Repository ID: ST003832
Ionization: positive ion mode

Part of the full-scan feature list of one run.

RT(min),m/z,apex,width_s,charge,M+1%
5.93,445.039,5.1e4,10,-,-
5.95,118.065,7.8e4,15,-,-
5.95,276.071,6.9e4,22,-,-
5.95,217.118,6.7e4,73,-,-
5.95,418.140,6.1e4,24,-,-
5.95,187.108,6.0e4,13,-,-
5.95,512.105,5.8e4,12,-,-
5.98,294.081,1.3e5,27,-,-
5.98,280.102,6.4e4,46,-,-
5.98,151.057,6.2e4,18,-,-
5.98,145.986,6.2e4,40,-,-
5.98,126.074,5.6e4,85,-,-
5.98,178.071,5.5e4,10,-,-
5.98,103.039,5.5e4,42,-,-
6.00,219.097,2.3e5,57,-,-
6.00,135.028,1.6e5,27,-,-
6.00,203.092,1.4e5,9,-,-
6.00,274.103,1.1e5,30,-,-
6.00,557.149,9.2e4,45,-,-
6.00,164.092,9.1e4,22,-,-
6.00,185.130,6.0e4,22,-,-
6.00,331.113,5.9e4,12,-,-
6.00,271.074,5.6e4,33,-,-
6.03,572.162,4.3e5,43,-,-
6.03,84.044,4.1e5,48,-,-
6.03,72.044,3.3e5,39,-,-
6.03,137.045,2.9e5,27,-,-
6.03,275.087,2.7e5,79,-,-
6.03,566.158,2.1e5,25,-,-
6.03,382.133,1.9e5,34,-,-
6.03,157.072,1.9e5,25,-,-
6.03,531.155,1.7e5,37,-,-
6.03,428.083,1.6e5,10,-,-
6.03,210.061,1.3e5,39,-,-
6.03,591.176,1.2e5,39,-,-
6.03,352.104,9.8e4,31,-,-
6.03,215.131,9.3e4,24,-,-
6.03,237.196,8.5e4,81,-,-
6.03,298.113,8.4e4,21,-,-
6.03,144.081,7.8e4,21,-,-
6.03,310.124,6.9e4,18,-,-
6.03,343.063,5.7e4,56,-,-
6.03,230.066,4.8e4,12,-,-
6.05,249.119,1.8e5,27,-,-
6.05,146.060,1.4e5,25,-,-
6.05,185.056,1.3e5,31,-,-
6.05,615.183,1.1e5,25,-,-
6.05,180.078,8.9e4,43,-,-
6.05,159.092,8.8e4,24,-,-
6.05,444.119,8.5e4,27,-,-
6.05,237.169,7.9e4,62,-,-
6.05,121.063,6.9e4,31,-,-
6.05,342.103,6.8e4,16,-,-
6.05,103.955,6.4e4,78,-,-
6.05,112.087,6.0e4,56,-,-
6.05,157.065,5.7e4,12,-,-
6.05,306.081,5.1e4,30,-,-
6.05,153.066,4.6e4,47,-,-
6.08,90.055,2.9e5,43,-,-
6.08,204.100,1.9e5,16,-,-
6.08,612.154,1.5e5,37,1,38
6.08,156.079,1.5e5,21,-,-
6.08,182.190,1.4e5,36,-,-
6.08,155.075,1.3e5,24,-,-
6.08,306.099,1.1e5,54,-,-
6.08,649.210,1.0e5,25,-,-
6.08,180.094,9.6e4,24,-,-
6.08,229.099,9.3e4,16,-,-
6.08,198.104,7.4e4,22,-,-
6.08,101.115,6.5e4,74,-,-
6.08,691.219,6.0e4,18,-,-
6.08,111.059,5.9e4,9,-,-
6.08,150.065,5.5e4,19,-,-
6.08,197.092,5.4e4,53,-,-
6.08,158.081,4.0e4,7,-,-
6.10,408.113,4.2e5,63,-,-
6.10,142.098,2.0e5,27,-,-
6.10,321.140,1.3e5,19,-,-
6.10,107.065,9.5e4,25,-,-
6.10,573.166,9.5e4,42,-,-
6.10,560.145,9.3e4,28,-,-
6.10,473.264,9.2e4,138,-,-
6.10,158.076,9.0e4,21,-,-
6.10,157.079,7.8e4,22,-,-
6.10,312.092,7.6e4,22,-,-
6.10,103.052,7.6e4,28,-,-
6.10,139.080,6.9e4,24,-,-
6.10,181.084,6.0e4,25,-,-
6.10,708.233,5.9e4,31,-,-
6.10,167.045,5.4e4,43,-,-
6.10,260.076,4.3e4,10,-,-
6.10,307.076,4.2e4,13,-,-
6.10,301.102,4.1e4,34,-,-
6.13,709.230,2.4e5,30,-,-
6.13,134.035,2.0e5,27,-,-
6.13,511.143,1.7e5,33,-,-
6.13,559.149,1.4e5,33,-,-
6.13,190.050,8.9e4,25,-,-
6.13,203.026,7.5e4,16,-,-
6.13,320.078,7.2e4,25,-,-
6.13,350.088,6.4e4,76,-,-
6.13,695.214,6.3e4,18,-,-
6.13,310.113,6.1e4,39,-,-
6.13,721.504,4.4e4,15,-,-
6.15,102.058,9.8e4,34,-,-
6.15,102.028,6.7e4,28,-,-
6.15,99.055,6.6e4,198,-,-
6.15,127.050,5.0e4,10,-,-
6.17,540.137,2.2e5,31,-,-
6.17,158.101,1.1e5,31,-,-
6.17,576.157,8.1e4,40,-,-
6.17,125.090,7.5e4,30,-,-
6.17,439.108,7.2e4,24,-,-
6.17,490.146,5.2e4,21,-,-
6.17,83.085,4.7e4,54,-,-
6.17,193.134,4.5e4,21,-,-
6.20,558.146,3.7e5,43,-,-
6.20,498.126,3.0e5,60,-,-
6.20,529.154,2.2e5,36,-,-
6.20,358.197,1.1e5,33,-,-
6.20,626.176,9.0e4,36,-,-
6.20,532.157,6.4e4,31,-,-
6.20,114.055,4.8e4,86,-,-
6.20,539.140,4.6e4,21,-,-
6.22,590.173,4.0e5,37,-,-
6.22,311.108,1.2e5,40,-,-
6.22,180.095,8.1e4,21,-,-
6.22,509.071,8.0e4,28,-,-
6.22,319.065,6.7e4,50,-,-
6.22,104.059,6.7e4,34,-,-
6.22,497.128,6.6e4,57,-,-
6.22,341.155,6.6e4,22,-,-
6.22,594.152,5.6e4,15,-,-
6.22,485.150,5.2e4,31,-,-
6.25,331.153,1.5e5,34,-,-
6.25,327.103,1.1e5,48,-,-
6.25,710.234,6.9e4,34,-,-
6.25,163.075,4.9e4,57,-,-
6.25,432.237,4.1e4,24,-,-
6.27,74.060,1.4e5,48,-,-
6.27,586.224,5.8e4,33,-,-
6.27,541.140,4.8e4,25,-,-
6.30,412.108,2.5e5,52,1,27
6.30,120.062,1.2e5,18,-,-
6.30,589.175,8.6e4,40,-,-
6.30,275.074,6.3e4,45,-,-
6.30,499.129,6.2e4,40,-,-
6.30,163.133,6.1e4,131,-,-
6.30,208.154,5.9e4,60,-,-
6.30,227.139,4.4e4,17,-,-
6.30,570.183,4.4e4,21,-,-
6.32,214.082,4.3e4,20,-,-
6.35,138.056,5.8e4,41,-,-
6.35,497.143,5.0e4,30,-,-
6.35,246.108,4.7e4,30,-,-
6.37,484.146,2.8e5,45,-,-
6.37,587.221,2.5e5,35,-,-
6.37,481.194,8.4e4,30,-,-
6.37,438.123,8.2e4,40,-,-
6.37,483.149,7.1e4,39,-,-
6.37,386.073,6.5e4,30,-,-
6.37,336.109,5.6e4,30,-,-
6.37,476.089,5.0e4,27,-,-
6.37,326.108,5.0e4,27,-,-
6.40,261.108,5.1e4,35,-,-
6.40,602.209,4.9e4,11,-,-
6.42,113.107,1.1e5,32,-,-
6.42,394.097,7.6e4,46,-,-
6.42,569.210,7.1e4,43,-,-
6.42,423.141,6.3e4,35,-,-
6.42,152.047,5.1e4,66,-,-
6.42,409.052,4.8e4,21,-,-
6.45,90.091,1.5e5,66,-,-
6.53,434.092,1.1e5,35,-,-
6.53,115.123,8.4e4,63,-,-
6.53,128.034,6.4e4,24,-,-
6.55,146.045,3.5e5,18,-,-
6.55,198.160,4.3e4,17,-,-
6.55,305.134,4.2e4,30,-,-
6.58,175.110,3.2e5,26,-,-
6.58,428.084,1.9e5,11,-,-
6.58,180.050,8.7e4,17,-,-
6.58,221.121,6.5e4,23,-,-
6.58,134.081,5.7e4,24,-,-
6.58,126.066,4.1e4,57,-,-
6.58,261.120,4.0e4,30,-,-
6.60,157.170,6.1e4,45,-,-
6.60,173.165,5.2e4,18,-,-
6.60,201.051,4.6e4,36,-,-
6.60,286.104,4.6e4,21,-,-
6.60,242.100,4.5e4,15,-,-
6.63,202.082,2.8e5,18,-,-
6.63,214.032,1.2e5,30,-,-
6.63,261.000,7.0e4,36,-,-
6.65,245.026,2.8e5,23,-,-
6.65,311.037,8.0e4,27,-,-
6.65,348.161,6.7e4,15,-,-
6.65,247.042,6.4e4,29,-,-
6.65,126.101,6.3e4,26,-,-
6.65,229.154,4.8e4,23,-,-
